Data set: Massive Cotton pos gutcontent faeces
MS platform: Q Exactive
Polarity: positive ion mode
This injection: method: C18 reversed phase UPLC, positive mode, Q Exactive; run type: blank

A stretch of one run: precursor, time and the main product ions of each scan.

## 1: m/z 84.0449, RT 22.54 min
strong (>30%): 56.0502 57.0536 84.0450
weak (<5%): 67.0298 67.0549

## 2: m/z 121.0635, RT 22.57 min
strong (>30%): 81.0453 121.0636
weak (<5%): 79.0296 80.0374 80.0500 94.0404 94.0531 94.0656 95.0610 106.0403

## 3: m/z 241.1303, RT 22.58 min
strong (>30%): 161.0822 202.1086
medium (5-30%): 179.0928 220.1193
weak (<5%): 81.0452 95.0608 97.0765 114.9563 120.0557 122.0714 134.0713 136.0868 149.0824 162.0901 163.0977 175.0977 178.9596 201.0883 201.1131 203.1165 216.1240 226.1084

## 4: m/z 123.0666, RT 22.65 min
strong (>30%): 82.0532 123.0669
medium (5-30%): 81.0453 95.0607 96.0561
weak (<5%): 54.0345 55.0297 67.0297 68.0500 80.0386 80.0500 81.0704 83.0564 83.0610 95.0495 96.0641 96.0811 106.0657 108.0561 108.0686

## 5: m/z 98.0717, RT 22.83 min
strong (>30%): 98.0717
medium (5-30%): 56.0502 57.0455 71.0610 81.0453
weak (<5%): 54.0345 55.0424 57.0216 57.0535 58.0294 66.0345 68.0501 70.0532 70.0658 71.0691 81.0534 83.0564 83.0609

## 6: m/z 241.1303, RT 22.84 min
strong (>30%): 161.0822 202.1086
medium (5-30%): 220.1192
weak (<5%): 110.0716 114.9564 120.0559 122.0714 134.0712 136.0870 148.0871 160.0869 162.0900 163.0983 175.0979 178.9597 179.0927 187.0980 200.0933 201.1134 203.1166 216.1245 226.1084

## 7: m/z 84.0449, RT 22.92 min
strong (>30%): 56.0502 57.0535 84.0450
weak (<5%): 67.0297

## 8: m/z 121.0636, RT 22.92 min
strong (>30%): 81.0453 121.0637
weak (<5%): 80.0375 80.0500 93.0452 94.0531 94.0656 106.0404

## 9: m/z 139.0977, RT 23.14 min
strong (>30%): 122.0715 139.0978
medium (5-30%): 56.0502 57.0455 66.0344 70.0657 72.0814 81.0453 96.0560 97.0639 97.0765 98.0717 107.0608 111.0919 112.0510 112.0871 113.9639 122.0796 122.0965 124.0506
weak (<5%): 94.0655 99.0433

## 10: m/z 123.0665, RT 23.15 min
strong (>30%): 82.0531 123.0669
medium (5-30%): 81.0453 96.0561 96.0641
weak (<5%): 54.0345 55.0297 56.0501 68.0500 69.0535 80.0502 84.0508 87.9866 95.0496 95.0607 96.0451 96.0684 96.0811 116.8631

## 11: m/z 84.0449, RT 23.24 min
strong (>30%): 56.0502 57.0535 84.0450

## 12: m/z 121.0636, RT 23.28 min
strong (>30%): 81.0453 121.0637
weak (<5%): 68.0500 80.0376 80.0500 93.0453 94.0403 94.0530 94.0656 106.0402 106.0530

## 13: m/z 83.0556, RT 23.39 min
strong (>30%): 56.0501 57.0535
weak (<5%): 55.0423 67.0298

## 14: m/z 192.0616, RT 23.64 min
strong (>30%): 110.0090 128.0194
medium (5-30%): 68.9827 82.0143 100.0248 151.0353
weak (<5%): 86.9931 109.9791 118.9841 146.0298

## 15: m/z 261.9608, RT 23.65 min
strong (>30%): 84.9602 90.9771 179.9029 220.9348 238.9454
medium (5-30%): 176.9451 194.9559 239.0948 256.9561 261.9614
weak (<5%): 73.0476 102.9708 125.9865 139.9880 143.9967 199.1652 212.9657 214.9179 219.1839 221.0839 232.9277 234.0032

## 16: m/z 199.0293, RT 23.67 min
strong (>30%): 106.9924 125.0028 158.0029
medium (5-30%): 78.9976 130.0080 176.0134
weak (<5%): 63.0028 74.0970 97.0080 116.9766 134.9871 148.0185 199.0298

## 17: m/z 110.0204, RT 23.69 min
strong (>30%): 77.9994 87.0046
weak (<5%): 59.0632 68.9940 71.0339 72.9377 96.0095 103.0241

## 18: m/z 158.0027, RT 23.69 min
strong (>30%): 106.9924 125.0027
medium (5-30%): 78.9976 97.0080 130.0081 148.0185 158.0028
weak (<5%): 63.0028 112.1125 115.9645 116.9763 120.0238 134.9868

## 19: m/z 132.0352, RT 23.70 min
strong (>30%): 88.0047 89.0024 122.0193
medium (5-30%): 78.9995 79.0185 79.9972 80.9935 97.0103 98.0079 99.0036 100.0145 104.0094 111.0206 112.0185 115.9645 117.9604
weak (<5%): 69.9944 84.0433 103.0235 106.8462 114.9886 116.9725

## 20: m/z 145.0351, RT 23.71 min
strong (>30%): 122.0195
medium (5-30%): 104.0090 121.9664 145.0353
weak (<5%): 60.9871 62.9296 62.9829 78.9977 80.9933 103.9558 107.9317 131.9618 140.0296

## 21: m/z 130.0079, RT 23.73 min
strong (>30%): 78.9976 97.0081 120.0238
medium (5-30%): 60.9872 76.0022 77.9994 82.0531 85.0074 87.0046 102.0134 108.0232 126.9723 130.0080
weak (<5%): 67.9355 83.9303 84.0450 85.9460 86.0186 106.9927 110.0202 113.9639 125.0026

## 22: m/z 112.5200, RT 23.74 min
strong (>30%): 89.0025
medium (5-30%): 79.9972 90.0012 98.0077
weak (<5%): 54.0345 60.0451 70.0657 80.9960 81.0454 83.0610 83.0861 85.0768 95.0608 96.0814 99.0064 99.9495 101.0118 106.9191

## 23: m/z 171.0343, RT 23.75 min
strong (>30%): 97.0081 130.0081 148.0185
medium (5-30%): 78.9976 102.0134 118.9842 120.0238 171.0345
weak (<5%): 68.9527 72.0451 86.0186 88.9532 88.9662 88.9817 89.0715 97.9714 106.9765 106.9923 109.9790 113.9641 127.9893 154.9075

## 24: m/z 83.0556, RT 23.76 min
strong (>30%): 56.0502 57.0535
weak (<5%): 52.2421 56.6043 68.3022 71.8456 73.9446 75.4650

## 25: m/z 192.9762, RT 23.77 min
strong (>30%): 107.9602 128.0195 129.0199 151.9497
medium (5-30%): 64.0669 83.0151 84.9600 101.0254 110.0091 111.0098 113.0189 119.0356 130.9661 138.0138 147.0306 152.0360 158.9609 169.9600 169.9779 170.9467 176.9720 192.9764

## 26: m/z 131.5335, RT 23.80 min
strong (>30%): 88.0047 122.0194
medium (5-30%): 78.9995 79.0184 80.9932 99.0036 104.0089 115.9645
weak (<5%): 83.0551 97.0103 100.0110 111.0205 116.9722 120.9789

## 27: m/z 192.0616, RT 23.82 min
strong (>30%): 128.0194
medium (5-30%): 82.0144 100.0248 110.0090 118.9842 146.0298 151.0353
weak (<5%): 68.9826 86.9931 105.0036 109.9790 113.9640 123.9646 127.9896 140.0298 141.0335 141.9588 168.0249 168.9402 169.0278 169.0349 169.0457

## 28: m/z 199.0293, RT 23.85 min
strong (>30%): 106.9924 125.0027 158.0029
medium (5-30%): 78.9976 176.0135
weak (<5%): 74.0970 97.0080 116.9765 130.0082 134.9869 148.0187 199.0293

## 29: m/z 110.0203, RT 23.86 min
strong (>30%): 77.9994 87.0046
weak (<5%): 68.9942 72.9378 90.9484 96.0099

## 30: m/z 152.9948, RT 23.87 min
strong (>30%): 89.0025 111.9686 112.0183 130.0170
medium (5-30%): 70.9424 79.9972 84.0119 88.0047 91.0090 98.0077 100.0143 101.0123 102.0222 111.0205 112.0068 117.9597 118.9674 129.9791 135.9701 140.9752 148.0277
weak (<5%): 152.9949

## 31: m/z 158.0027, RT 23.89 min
strong (>30%): 106.9923 125.0027
medium (5-30%): 78.9976 97.0081 130.0080 148.0185 158.0029
weak (<5%): 60.9873 63.0027 112.1124 116.9764 120.0238

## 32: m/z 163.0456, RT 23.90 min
strong (>30%): 140.0298 163.0457
medium (5-30%): 122.0195
weak (<5%): 57.0706 89.0602 104.0089 120.0238 130.9667 132.0036 138.0342 145.0352 148.9771 150.0143

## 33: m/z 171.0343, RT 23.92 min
strong (>30%): 130.0081 148.0185
medium (5-30%): 78.9976 89.0715 97.0081 102.0134 118.9840 120.0238
weak (<5%): 60.9873 68.9527 72.0449 86.0186 88.9531 88.9662 88.9821 97.9713 106.9766 106.9923 109.9789 113.9639 154.9073 171.0345

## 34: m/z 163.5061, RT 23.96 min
strong (>30%): 100.0248 140.0298
medium (5-30%): 82.0143 118.0352 122.0194 123.0404 130.9665 148.9769 150.0142
weak (<5%): 72.9379 89.0601 104.0090 113.9640 117.9917 120.0240 128.9511 132.0037 138.0341 140.9725 141.0332 141.0508 145.0352

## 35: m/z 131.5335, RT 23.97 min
strong (>30%): 88.0048 99.0037 122.0194
medium (5-30%): 78.9995 79.0184 80.9932 88.0236 97.0104 104.0090 115.9643
weak (<5%): 70.0132 89.9402 111.0203 114.9592 116.9718 126.9982

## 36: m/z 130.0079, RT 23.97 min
strong (>30%): 78.9976 97.0081 120.0238
medium (5-30%): 102.0134 130.0081
weak (<5%): 60.9871 72.0814 76.0022 77.9994 82.0532 85.0074 86.0187 87.0047 87.0158 88.9820 106.9922 108.0233 110.0202 113.9641 125.0024 126.9724

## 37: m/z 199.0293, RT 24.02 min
strong (>30%): 106.9923 125.0027 158.0029
medium (5-30%): 74.0970 78.9975 176.0134
weak (<5%): 97.0081 100.0762 116.9766 126.9556 130.0078 148.0185 175.9848 199.0297

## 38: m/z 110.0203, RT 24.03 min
strong (>30%): 77.9993 87.0046
weak (<5%): 68.9940 72.9377 90.9482 96.0099

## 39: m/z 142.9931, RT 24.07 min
strong (>30%): 120.0238
medium (5-30%): 78.9976 97.0079 101.0712 102.0134 122.0195 130.9667 138.0340
weak (<5%): 60.9871 78.0802 87.0845 109.9898 117.9915 118.8433 124.1428 130.8613 132.0035 132.9221

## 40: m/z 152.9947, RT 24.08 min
strong (>30%): 70.9424 89.0025 111.9686 129.9791 130.0169
medium (5-30%): 70.9804 79.9974 84.0119 88.0047 88.9529 98.0075 100.0144 102.0223 112.0066 112.0181 117.9596 120.0328 128.0197 135.9702 140.9754 148.0275 148.9774

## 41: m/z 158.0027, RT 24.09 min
strong (>30%): 106.9923 125.0027
medium (5-30%): 78.9976 97.0080 148.0185 158.0027
weak (<5%): 60.9872 63.0027 112.1124 116.9764 130.0079

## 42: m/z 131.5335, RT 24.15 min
strong (>30%): 88.0048 99.0037 122.0195
medium (5-30%): 78.9995 79.0184 80.9933 88.0237 97.0101 104.0091 115.9645
weak (<5%): 69.9941 71.9300 72.9378 89.9403 97.0074 107.9509 111.0206 114.9595 116.9722 120.0238 125.9612 126.9981

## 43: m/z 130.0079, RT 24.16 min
strong (>30%): 78.9976 97.0081 120.0238
medium (5-30%): 102.0135 130.0081
weak (<5%): 56.9655 60.9872 72.0815 77.9993 81.1049 82.0532 85.0075 85.0226 86.0188 87.0046 87.0158 88.0762 88.9820 96.0211 106.9925 125.0028 126.9723

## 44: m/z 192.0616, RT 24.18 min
strong (>30%): 128.0195
medium (5-30%): 82.0143 100.0248 110.0090 113.9640 123.9645 146.0299 148.9767 151.0354 166.9873 168.9401 169.0346
weak (<5%): 68.9829 86.9932 109.9033 118.9842 130.9664 131.9743 136.9629 150.9296 168.9834 169.0274

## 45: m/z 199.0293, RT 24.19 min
strong (>30%): 106.9923 125.0027 158.0029
medium (5-30%): 74.0970 78.9976 176.0134
weak (<5%): 63.0027 84.9601 97.0081 100.0760 113.9640 113.9841 116.9765 126.9555 127.9589 128.9506 130.0082 133.9500 134.9871 148.0185 175.9848 199.0294

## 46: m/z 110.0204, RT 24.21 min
strong (>30%): 77.9994 87.0046
weak (<5%): 68.9940 72.9378 90.9483 96.0099

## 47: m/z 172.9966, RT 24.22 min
strong (>30%): 122.0195 132.0037 150.0142
medium (5-30%): 104.0090
weak (<5%): 80.9932 88.0143 89.9403 99.0037 128.9509 130.9666 131.9298 131.9668 131.9702 148.9771 149.9404 149.9776

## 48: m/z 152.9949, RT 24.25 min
strong (>30%): 70.9424 89.0025 111.9687 130.0170
medium (5-30%): 70.9584 70.9802 79.9971 84.0119 88.0047 88.9529 88.9908 98.0077 100.0143 102.0223 107.0011 112.0066 112.0182 120.0326 129.9792 135.1170 148.0276
weak (<5%): 107.0856

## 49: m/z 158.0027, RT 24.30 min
strong (>30%): 106.9923 125.0027
medium (5-30%): 78.9976 97.0080 158.0028
weak (<5%): 60.9873 63.0028 115.9645 116.9767 130.0083 148.0186

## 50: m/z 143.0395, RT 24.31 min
strong (>30%): 120.0238
medium (5-30%): 78.9977 97.0080 101.0713 102.0134
weak (<5%): 93.8944 97.0493 102.0101 109.8610 109.9646 117.0259 132.0039

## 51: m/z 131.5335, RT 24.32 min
strong (>30%): 88.0048 99.0037 122.0195
medium (5-30%): 78.9996 79.0183 80.9933 88.0236 89.9404 97.0100 104.0091 115.9643
weak (<5%): 52.9135 56.9654 57.9928 71.9299 79.0487 107.9506 127.1578

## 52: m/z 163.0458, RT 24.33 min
strong (>30%): 140.0298 163.0458
medium (5-30%): 122.0195
weak (<5%): 57.0706 84.9603 89.0602 101.0966 104.0092 107.0706 120.0236 130.9664 132.0038 132.0809 138.0342 139.9815 145.0353 148.9771 150.0146

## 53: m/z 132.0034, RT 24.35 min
strong (>30%): 99.0037 122.0195
medium (5-30%): 80.9932 88.0048 89.0024 104.0088
weak (<5%): 61.0288 74.0235 78.9996 79.0184 79.9971 88.0236 89.0131 94.0469 97.0077 112.0176 132.0040

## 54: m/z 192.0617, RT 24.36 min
strong (>30%): 110.0090 128.0195 168.9401
medium (5-30%): 82.0144 100.0248 109.9033 113.9641 146.0299 148.9767 150.9297 151.0354 166.9874 169.0348
weak (<5%): 86.9932 123.9645 127.9137 130.9664 131.9742 136.9632 141.9586 151.0245 168.9833

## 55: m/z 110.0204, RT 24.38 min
strong (>30%): 77.9993 87.0046
weak (<5%): 68.9940 72.9377 90.9481

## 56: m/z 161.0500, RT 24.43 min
strong (>30%): 138.0342 161.0502
medium (5-30%): 119.9572 120.0238 128.9509
weak (<5%): 55.9352 69.9077 88.9690 102.0134 119.9881 121.8811 130.9498 137.9496 137.9898 137.9986 146.9611 148.9596

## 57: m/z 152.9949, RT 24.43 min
strong (>30%): 70.9424 111.9687 130.0170
medium (5-30%): 70.9803 84.0118 88.9529 88.9907 89.0025 93.0703 102.0223 107.0011 112.0066 129.9790 135.0806 148.0271
weak (<5%): 67.0549 95.0497 97.0651 107.0859 120.0322 125.0592 135.1169

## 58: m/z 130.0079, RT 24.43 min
strong (>30%): 78.9976 97.0081 120.0238
medium (5-30%): 102.0136 130.0081
weak (<5%): 60.9871 68.9527 76.9293 82.0532 84.0448 85.0072 86.0184 87.0043 87.0157 96.0210 106.9921 119.0767 125.0025

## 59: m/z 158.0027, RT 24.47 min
strong (>30%): 106.9923 125.0027
medium (5-30%): 78.9976 97.0080 158.0028
weak (<5%): 60.9872 63.0028 111.9686 115.9644 116.9764 130.0081 148.0185

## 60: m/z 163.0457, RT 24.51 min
strong (>30%): 140.0298 163.0457
medium (5-30%): 89.0603 122.0194
weak (<5%): 55.0549 57.0705 84.9602 104.0091 107.0704 119.0000 130.9661 132.0037 132.0807 135.9460 138.0343 139.9821 145.0355 148.9771 150.0143 158.9618

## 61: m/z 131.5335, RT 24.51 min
strong (>30%): 88.0048 99.0037 122.0195
medium (5-30%): 80.9932 89.9403 104.0090 107.9508
weak (<5%): 71.9300 72.9377 78.9973 78.9997 79.0185 90.9038 97.0078 115.9643

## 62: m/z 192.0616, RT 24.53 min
strong (>30%): 128.0194 168.9401
medium (5-30%): 82.0143 100.0248 109.9033 110.0092 113.9640 127.9137 146.0300 148.9771 150.9296 151.0352 166.9876 169.0347
weak (<5%): 68.9827 70.9029 86.9934 96.9957 123.9644 131.9743 151.0242 168.9831

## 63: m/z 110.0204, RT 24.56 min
strong (>30%): 77.9994 87.0046
weak (<5%): 68.9942 72.9378 90.9484 96.0099
